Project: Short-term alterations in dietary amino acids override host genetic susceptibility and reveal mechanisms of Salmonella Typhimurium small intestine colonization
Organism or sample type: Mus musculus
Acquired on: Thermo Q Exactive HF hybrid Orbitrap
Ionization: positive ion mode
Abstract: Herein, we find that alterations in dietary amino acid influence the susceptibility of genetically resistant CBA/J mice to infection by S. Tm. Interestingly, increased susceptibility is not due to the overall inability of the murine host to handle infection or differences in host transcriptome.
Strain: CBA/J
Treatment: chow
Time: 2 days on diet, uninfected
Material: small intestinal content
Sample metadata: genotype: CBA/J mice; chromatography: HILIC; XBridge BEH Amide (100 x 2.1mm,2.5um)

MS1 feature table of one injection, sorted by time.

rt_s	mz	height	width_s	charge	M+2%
421	154.0587	7.5e5	5	1	-
421	367.2048	3.5e6	5	1	5
421	109.0760	5.4e5	6	-	-
421	699.9190	4.9e5	5	2	-
422	133.0738	1.7e6	6	1	-
422	205.1183	1.1e6	1	-	-
422	114.0662	7.1e5	7	-	-
422	136.0482	5.5e5	5	-	-
422	260.1605	6.3e5	7	1	-
423	771.3881	7.2e5	5	1	10
424	509.2760	1.6e6	6	-	-
424	228.0979	7.3e5	7	-	-
424	504.7771	5.2e5	5	1	-
424	202.1074	4.7e5	6	-	-
424	286.1509	5.5e5	6	-	-
425	506.3339	6.5e5	5	1	-
425	510.2795	4.9e5	6	-	-
425	145.0972	1.5e6	5	1	-
425	231.1340	4.9e5	6	1	-
425	303.0951	4.7e5	5	-	-
425	246.1085	1.1e6	5	1	-
425	356.1199	1.0e6	6	-	-
425	146.0812	2.3e6	1	-	-
425	232.1293	2.0e6	5	1	-
425	581.2930	6.6e5	4	1	-
425	264.1013	5.0e5	4	1	-
426	534.8061	2.5e6	4	2	-
426	225.0983	1.3e6	4	-	-
426	515.2826	6.8e5	6	-	-
426	317.1819	8.5e5	7	-	-
426	375.1874	5.4e5	14	1	-
427	276.1555	1.1e6	5	-	-
427	202.0823	7.4e5	29	1	-
427	187.1079	7.3e5	13	1	-
427	492.2388	5.9e5	4	1	-
427	704.3825	2.6e6	4	1	7
427	726.3644	1.2e6	4	1	8
427	267.1088	4.4e5	4	-	-
427	132.0657	2.1e6	4	-	-
427	442.2661	1.3e6	5	1	-
427	464.2482	1.2e6	5	1	-
427	315.1702	8.4e5	5	-	-
427	254.1138	8.3e5	14	-	-
427	301.1507	7.0e5	12	1	-
427	387.2238	1.1e6	7	1	-
427	409.2058	4.7e5	6	1	-
428	206.1025	6.3e5	9	-	-
428	244.1406	2.7e6	5	1	-
428	312.1111	2.2e6	15	-	-
428	128.0706	7.9e5	20	-	-
428	222.0875	4.3e5	4	-	-
428	230.1501	8.7e5	4	1	-
428	342.1657	4.3e5	11	1	-
429	472.3244	1.2e6	5	1	-
429	244.0930	8.1e5	5	1	-
429	314.1710	4.8e5	16	-	-
429	305.1343	4.4e5	8	-	-
429	311.1238	7.9e5	4	1	-
430	851.4603	7.0e5	5	2	-
430	212.1031	1.5e6	5	1	-
430	259.0055	9.2e5	5	1	10
430	342.1562	8.7e5	5	-	-
430	179.0486	6.4e5	5	1	-
430	453.2345	4.4e5	6	1	-
430	851.7109	6.1e5	5	1	-
431	374.2035	2.1e6	5	1	-
431	373.2810	1.3e6	5	1	-
431	396.1855	6.0e5	5	-	-
431	393.1439	4.2e5	5	-	-
431	991.4867	9.9e5	5	2	-
431	110.0712	8.1e5	5	-	-
432	271.1289	5.8e5	5	1	-
432	658.4247	7.9e5	5	1	-
432	861.9675	4.2e5	4	-	-
432	196.1083	4.4e5	6	-	-
433	990.9853	9.1e5	5	-	-
433	621.3971	5.7e5	5	1	-
433	254.1863	5.1e5	5	-	-
433	397.1718	5.0e5	5	-	-
434	269.1133	5.7e5	5	1	-
435	189.1235	2.9e6	9	1	-
435	173.0923	3.6e6	2	1	-
435	203.1140	5.8e5	5	1	-
435	388.2189	5.1e5	6	1	-
436	348.1765	8.8e5	6	1	-
436	364.1614	9.0e5	6	1	-
437	259.1289	4.6e5	7	1	-
437	129.1022	4.3e5	6	-	-
437	320.1816	8.7e5	5	1	-
437	523.3077	7.6e5	4	-	-
437	563.3167	6.4e5	6	-	-
438	188.0919	9.5e5	5	-	-
438	437.2395	7.6e5	5	1	-
438	401.2871	5.6e5	5	1	-
438	522.8061	1.3e6	4	1	-
438	587.8286	1.0e6	5	2	-
439	244.1293	9.9e5	6	1	-
440	278.1234	5.8e5	25	-	-
440	161.0922	3.3e6	2	1	-
440	159.0765	1.5e6	5	1	-
440	266.1863	7.5e5	6	-	-
440	271.1513	4.2e5	7	-	-
441	492.3180	4.5e5	5	1	-
441	347.1925	2.9e6	5	1	-
441	374.1193	8.4e5	5	1	-
441	369.1744	6.5e5	5	1	-
441	757.3877	5.7e5	6	-	-
442	233.1133	1.2e6	5	1	-
442	444.2088	5.0e5	7	-	-
442	252.1442	4.9e5	6	1	-
443	275.1349	1.4e6	5	-	-
443	376.1713	1.0e6	7	1	4
443	283.1400	1.0e6	5	-	-
443	232.1293	6.6e5	5	1	-
443	492.1838	4.3e5	5	-	-
443	705.4292	7.9e5	5	1	10
444	302.1346	9.8e5	7	-	-
444	712.3775	8.0e5	4	1	10
445	366.2135	8.0e5	11	1	-
445	260.1242	1.7e6	15	1	-
445	333.1767	1.1e6	6	1	-
445	356.6923	4.3e5	5	2	-
445	102.0551	1.8e6	5	1	-
445	74.0600	1.7e6	6	-	-
445	362.1920	5.5e5	5	1	-
445	276.1554	4.8e5	9	1	-
445	184.0718	2.3e6	6	-	-
445	204.0868	6.5e5	6	1	-
445	174.0874	4.1e5	6	-	-
446	205.1184	2.1e6	5	1	-
446	388.2189	6.9e5	5	1	-
446	279.1009	6.9e5	5	1	-
446	389.2393	5.1e5	6	1	-
446	189.0983	4.4e5	5	-	-
446	325.1005	4.1e5	4	-	-
446	373.2808	1.0e6	5	1	-
446	288.1553	5.1e5	6	1	-
446	175.0715	6.2e5	6	-	-
447	280.1391	1.4e6	26	-	-
447	148.0427	6.8e5	4	-	-
447	433.1929	6.2e5	14	-	-
447	302.0982	7.6e5	5	1	-
447	562.2256	4.2e5	5	1	-
448	498.3398	5.3e5	6	1	-
448	247.1289	2.7e6	5	1	-
449	236.1758	2.0e6	5	1	-
449	200.1758	1.6e6	5	1	-
449	329.1819	1.4e6	5	1	-
449	331.1247	1.3e6	10	1	-
449	196.1082	6.8e5	6	1	-
449	243.1565	5.7e5	5	-	-
449	176.0919	4.4e5	24	-	-
449	793.9321	4.9e5	5	2	-
450	304.1503	2.3e6	17	1	-
450	214.0823	1.7e6	4	1	-
450	276.1190	1.0e6	11	-	-
450	254.0772	6.6e5	5	1	10
450	228.1708	6.4e5	5	1	-
450	307.0999	1.3e6	5	1	-
450	368.1452	6.6e5	6	-	-
450	274.1033	5.6e5	5	-	-
450	76.0395	2.7e6	3	1	-
450	216.1344	2.0e6	4	1	-
450	807.8989	4.8e5	4	2	-
450	246.1085	1.0e6	13	1	-
450	702.3567	7.1e5	4	1	-
451	230.1137	2.4e6	6	1	-
451	289.1506	4.2e5	5	-	-
451	264.1013	1.4e6	4	-	-
451	320.1816	6.9e5	6	1	-
451	375.1873	8.1e5	7	1	-
451	560.3192	9.9e5	7	1	-
452	174.0763	1.2e6	5	1	-
452	310.1397	5.7e5	4	1	-
452	347.1561	4.8e5	6	1	-
452	345.1768	8.0e5	5	-	-
452	401.2871	7.3e5	5	-	-
452	331.1611	5.4e5	5	-	-
452	246.1449	1.7e6	5	1	-
453	252.1707	9.6e5	5	1	-
453	204.0981	5.7e5	5	-	-
454	311.1237	8.8e5	4	1	-
454	414.1984	2.9e6	6	1	2
454	305.0843	2.2e6	4	1	-
454	272.1353	1.0e6	6	-	-
454	341.1820	8.6e5	7	1	-
454	357.1768	5.5e5	5	1	-
455	293.1132	2.1e6	5	1	-
455	300.1290	1.0e6	4	1	-
455	191.1027	2.8e6	2	-	-
455	301.1507	1.3e6	5	1	-
456	383.2036	1.8e6	8	1	-
456	388.2189	7.8e5	5	1	-
456	659.3615	5.0e5	5	2	-
456	254.1135	9.5e5	6	-	-
456	170.1653	4.2e5	5	-	-
456	233.1133	1.6e6	6	1	-
457	211.1190	5.5e5	5	1	-
457	269.1608	2.3e6	5	1	-
457	181.1336	2.1e6	6	-	-
